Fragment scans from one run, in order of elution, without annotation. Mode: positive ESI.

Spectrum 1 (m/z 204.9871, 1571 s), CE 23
55.9477  10
65.9791  11
88.9782  16
100.1300  10
203.0854  45
204.9869  100

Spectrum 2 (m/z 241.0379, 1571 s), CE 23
78.0388  100
90.9181  89
94.0634  88

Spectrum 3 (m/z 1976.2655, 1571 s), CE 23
303.7410  94
1153.2017  97
1171.7263  100
1806.7059  98

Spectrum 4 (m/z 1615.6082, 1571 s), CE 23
179.9097  84
202.4029  74
274.6293  81
902.6479  83
1233.0026  100
1593.7598  93

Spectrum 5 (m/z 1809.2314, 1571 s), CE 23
194.5511  75
576.5339  81
889.4375  99
1637.8927  100

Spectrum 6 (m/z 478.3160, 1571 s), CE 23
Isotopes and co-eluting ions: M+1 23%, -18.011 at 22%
96.9929  93
97.0187  85
105.9592  100
164.0185  88
242.8243  89

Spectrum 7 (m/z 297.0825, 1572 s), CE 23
65.9641  73
83.0047  75
88.9237  71
88.9783  100

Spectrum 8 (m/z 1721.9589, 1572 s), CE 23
192.5120  72
244.3686  93
373.2807  72
445.4583  75
778.5206  82
833.9863  82
903.9818  94
1043.6505  78
1508.9304  100

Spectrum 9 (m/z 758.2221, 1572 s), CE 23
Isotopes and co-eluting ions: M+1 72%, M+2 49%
107.9669  4
149.0451  10
167.0557  10
174.8472  3
221.0846  15
225.0431  8
239.0950  22
250.8266  3
281.0503  35
295.1035  10
299.0618  100
341.0181  8
342.3050  3
355.0694  44
359.0285  37
369.1223  3
415.0369  35
429.0886  61
458.9253  3
503.1070  62
758.2236  10

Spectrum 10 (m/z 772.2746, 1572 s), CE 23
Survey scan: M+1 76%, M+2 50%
80.9479  71
107.9667  52
221.0851  74
228.2727  48
239.0949  100
295.1025  85
530.0872  46

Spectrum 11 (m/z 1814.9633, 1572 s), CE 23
154.9717  94
236.1501  82
290.1840  89
299.4018  99
537.5809  89
548.9197  100
591.3270  99
1194.7454  97

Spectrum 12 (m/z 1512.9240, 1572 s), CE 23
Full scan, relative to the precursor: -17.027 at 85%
150.9523  73
185.1136  85
439.9174  82
524.0486  89
668.0991  100
952.5059  94

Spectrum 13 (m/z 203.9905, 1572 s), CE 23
82.8976  10
88.9782  14
122.0963  11
203.9905  100

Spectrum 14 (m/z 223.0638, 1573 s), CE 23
207.0325  10
217.1527  9
223.0638  100

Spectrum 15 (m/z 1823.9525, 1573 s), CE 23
177.8690  76
214.7475  89
244.8678  76
566.2115  74
901.6528  83
1313.9513  100
1389.0243  90

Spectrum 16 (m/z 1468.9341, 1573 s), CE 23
165.8134  58
202.0655  100
248.8968  60
307.2642  60
350.6752  61
365.2064  53
455.1652  57
520.8242  62
544.2691  61
847.2174  68
1123.4371  72
1137.8574  65

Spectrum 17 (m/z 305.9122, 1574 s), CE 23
54.0672  24
88.9784  22
102.0123  22
203.0853  100
269.2713  21
279.3472  28

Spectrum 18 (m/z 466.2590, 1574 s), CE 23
202.0655  100
208.9076  55
281.9359  53
392.1033  59

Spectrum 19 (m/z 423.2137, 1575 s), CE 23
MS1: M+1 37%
203.0849  28
303.9044  7
402.6554  7
423.2143  100

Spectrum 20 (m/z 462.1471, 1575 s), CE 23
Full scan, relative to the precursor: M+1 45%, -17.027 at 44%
62.0533  81
132.1694  67
165.1782  76
174.7852  80
256.7874  100
415.2351  78
449.2318  82

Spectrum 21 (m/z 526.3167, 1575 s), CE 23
103.9692  84
185.9676  91
217.0877  79
226.9648  81
238.0429  100
428.6665  78
439.0614  92

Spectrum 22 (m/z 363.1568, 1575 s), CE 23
61.8965  19
65.0928  17
80.9481  19
161.0138  23
216.8354  19
233.0546  24
233.2815  20
254.9388  18
258.8589  19
279.8581  21
294.8779  26
363.1564  100

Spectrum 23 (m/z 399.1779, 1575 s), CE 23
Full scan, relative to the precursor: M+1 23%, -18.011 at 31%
177.0781  2
203.0499  2
248.8995  2
399.1776  100

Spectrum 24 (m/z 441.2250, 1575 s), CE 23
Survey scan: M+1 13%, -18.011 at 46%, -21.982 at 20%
59.0348  3
100.0664  4
112.9296  3
137.8447  3
241.7967  4
279.0204  4
406.4995  4
441.2247  100

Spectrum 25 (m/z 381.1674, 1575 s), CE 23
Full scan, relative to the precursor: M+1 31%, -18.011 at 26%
66.9046  6
132.9809  9
187.8724  7
190.0060  7
202.0657  11
203.7830  6
277.8124  5
338.1063  6
349.9869  5
381.1673  100

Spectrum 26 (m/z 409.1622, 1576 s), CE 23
75.0163  22
94.9453  18
125.0706  18
162.0365  20
222.1237  20
234.7534  19
261.9901  18
322.2016  19
409.1624  100

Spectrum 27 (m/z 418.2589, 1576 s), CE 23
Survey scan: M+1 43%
60.7745  90
79.2686  90
79.7573  88
82.1939  78
90.9897  90
100.6118  94
140.7010  100
214.5590  86
241.5598  88

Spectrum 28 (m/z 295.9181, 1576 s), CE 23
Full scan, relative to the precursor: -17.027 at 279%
126.8530  94
228.2230  100
279.0963  91
290.7937  85

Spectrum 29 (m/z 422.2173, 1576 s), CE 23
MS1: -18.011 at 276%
58.2590  83
61.7294  79
87.7750  86
101.7605  80
117.4223  82
154.2833  84
201.7797  100
325.9866  83
398.9825  90

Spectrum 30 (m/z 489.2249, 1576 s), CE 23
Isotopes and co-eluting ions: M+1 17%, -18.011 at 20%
56.2168  6
70.6701  6
92.6742  6
94.5312  6
122.0345  6
202.0656  10
315.5400  5
455.5674  6
489.2251  100

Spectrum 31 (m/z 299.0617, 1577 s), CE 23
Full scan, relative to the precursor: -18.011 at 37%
53.9151  68
62.0608  70
217.9506  74
299.0618  100

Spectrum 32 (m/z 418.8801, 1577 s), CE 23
90.9763  100
134.1246  81
324.2954  81
350.8918  92

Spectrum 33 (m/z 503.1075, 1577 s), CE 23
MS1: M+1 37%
62.9473  24
143.8540  25
149.0448  36
167.0553  27
239.0946  25
281.0502  39
299.0619  100
331.2563  24
415.0360  96

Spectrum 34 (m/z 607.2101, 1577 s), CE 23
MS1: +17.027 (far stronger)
109.0083  90
217.2273  82
291.7177  100
348.8080  91

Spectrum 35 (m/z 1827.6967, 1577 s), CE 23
184.6205  82
188.0412  95
338.4093  87
380.4199  93
428.2391  82
436.7925  83
560.5616  78
670.3658  100

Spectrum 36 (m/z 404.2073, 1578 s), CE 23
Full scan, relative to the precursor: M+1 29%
53.9268  98
107.0936  96
114.9785  95
126.9342  89
304.9770  100

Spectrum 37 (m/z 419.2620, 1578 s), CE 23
51.4170  86
59.4997  94
79.4524  100
104.1868  99
114.2689  98
156.9909  89
207.0670  82

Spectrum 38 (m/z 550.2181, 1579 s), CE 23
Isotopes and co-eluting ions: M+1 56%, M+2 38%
61.8905  95
62.4421  72
71.5796  82
110.7672  84
214.5147  91
266.5787  76
290.2801  91
358.6416  100

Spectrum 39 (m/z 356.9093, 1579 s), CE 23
91.9049  98
92.9932  96
129.8308  91
141.0284  94
228.8099  100
333.3637  100

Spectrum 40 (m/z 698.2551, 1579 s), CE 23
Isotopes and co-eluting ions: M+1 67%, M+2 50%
134.8934  26
203.1647  28
221.0836  51
225.0425  30
239.0952  100
295.1035  84
369.1223  62

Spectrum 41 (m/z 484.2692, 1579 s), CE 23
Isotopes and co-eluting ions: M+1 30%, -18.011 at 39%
54.8999  45
68.9943  41
81.0842  38
109.9037  32
183.9117  34
202.0889  72
301.0322  36
467.3586  45
484.2732  100

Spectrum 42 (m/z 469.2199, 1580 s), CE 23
52.0685  23
76.8789  20
108.9767  27
186.8816  25
212.2445  23
257.3204  19
278.2389  21
308.8439  23
425.0617  22
460.2070  25
469.2179  100

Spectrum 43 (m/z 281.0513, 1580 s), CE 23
52.9614  26
56.0840  25
65.0947  27
112.0753  30
144.0467  26
153.1015  28
219.0602  30
281.0510  100

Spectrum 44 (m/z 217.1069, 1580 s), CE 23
51.8975  16
52.0405  15
59.9736  17
74.8798  16
112.0036  15
155.0702  29
217.1061  100

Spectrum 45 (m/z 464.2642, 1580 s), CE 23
59.9152  98
64.9006  87
115.1250  100
223.1645  87
235.7584  98

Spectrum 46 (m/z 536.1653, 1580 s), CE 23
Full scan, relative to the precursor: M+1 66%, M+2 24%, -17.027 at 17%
102.8590  15
182.8847  16
281.0507  19
298.3534  17
299.0625  100
359.0298  22
415.0363  45
503.1051  41

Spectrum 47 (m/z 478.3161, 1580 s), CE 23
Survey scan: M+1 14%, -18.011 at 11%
64.0463  98
69.8784  95
80.8930  95
95.0520  82
134.1160  94
225.9340  92
241.8239  96
283.1995  82
405.3801  100
412.7910  100

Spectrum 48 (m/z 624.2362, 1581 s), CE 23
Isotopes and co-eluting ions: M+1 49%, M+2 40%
76.9096  88
88.9780  69
125.8694  77
342.8109  76
354.0632  87
369.1219  100
616.7258  78

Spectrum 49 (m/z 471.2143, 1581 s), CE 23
181.8737  16
334.3104  15
337.1586  15
471.2131  100

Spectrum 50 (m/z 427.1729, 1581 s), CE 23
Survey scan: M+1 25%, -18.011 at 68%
54.8930  9
166.2088  8
265.2876  8
359.0619  8
420.4217  8
427.1724  100

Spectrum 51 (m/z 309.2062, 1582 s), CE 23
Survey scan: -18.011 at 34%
56.9703  86
218.8753  100
236.9277  86
237.8762  91

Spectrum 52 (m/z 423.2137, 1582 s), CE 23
74.9554  91
86.5623  100
131.7905  85
190.4986  88
196.1042  92
262.0443  99

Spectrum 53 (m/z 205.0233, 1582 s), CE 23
88.9782  18
136.1560  12
155.8914  11
202.0899  18
205.0228  100

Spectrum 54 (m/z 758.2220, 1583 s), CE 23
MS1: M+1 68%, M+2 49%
135.0272  3
149.0450  8
159.8995  3
167.0558  6
221.0845  14
225.0433  12
238.7863  3
239.0957  19
281.0511  31
295.1032  6
299.0618  100
341.0185  7
355.0697  38
359.0287  39
415.0362  40
429.0889  61
503.1075  51
758.2224  7

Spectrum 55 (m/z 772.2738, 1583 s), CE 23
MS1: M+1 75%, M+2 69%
80.9481  71
81.9195  71
130.1695  79
140.1299  86
221.0850  89
295.1036  96
313.1150  100
316.1799  85
343.6522  83
584.1843  80

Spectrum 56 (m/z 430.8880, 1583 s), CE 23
154.8801  32
360.0304  42
361.0268  100
408.8704  34

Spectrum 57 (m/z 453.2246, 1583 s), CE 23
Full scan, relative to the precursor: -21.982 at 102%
56.0878  13
171.8061  13
228.9448  13
278.8713  13
453.2253  100

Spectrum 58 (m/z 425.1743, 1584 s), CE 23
128.0103  16
164.0098  16
207.8008  14
397.4137  14
425.1748  100

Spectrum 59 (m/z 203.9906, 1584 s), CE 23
45.9096  9
88.9783  12
174.0422  11
203.9906  100

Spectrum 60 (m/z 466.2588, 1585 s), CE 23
51.7536  89
52.5118  85
61.6076  93
123.8668  90
133.5921  90
244.3353  100

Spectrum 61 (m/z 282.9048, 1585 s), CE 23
63.0008  100
63.0765  84
147.0794  80

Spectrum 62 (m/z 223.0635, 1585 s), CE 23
62.0107  9
63.9357  10
223.0637  100

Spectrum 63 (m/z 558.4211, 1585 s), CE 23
93.8899  19
129.8895  17
170.0474  19
203.0850  100
426.0360  20
530.1022  20

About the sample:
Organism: Homo sapiens
Mass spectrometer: Thermo Orbitrap Exploris 240
Study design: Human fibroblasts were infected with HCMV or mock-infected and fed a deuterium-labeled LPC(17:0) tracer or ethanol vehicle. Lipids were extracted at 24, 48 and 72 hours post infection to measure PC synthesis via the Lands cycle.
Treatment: mock infection
Material: cultured fibroblast cells
Strain: HFF-hTERT fibroblasts
Time: 24 hours post infection
Run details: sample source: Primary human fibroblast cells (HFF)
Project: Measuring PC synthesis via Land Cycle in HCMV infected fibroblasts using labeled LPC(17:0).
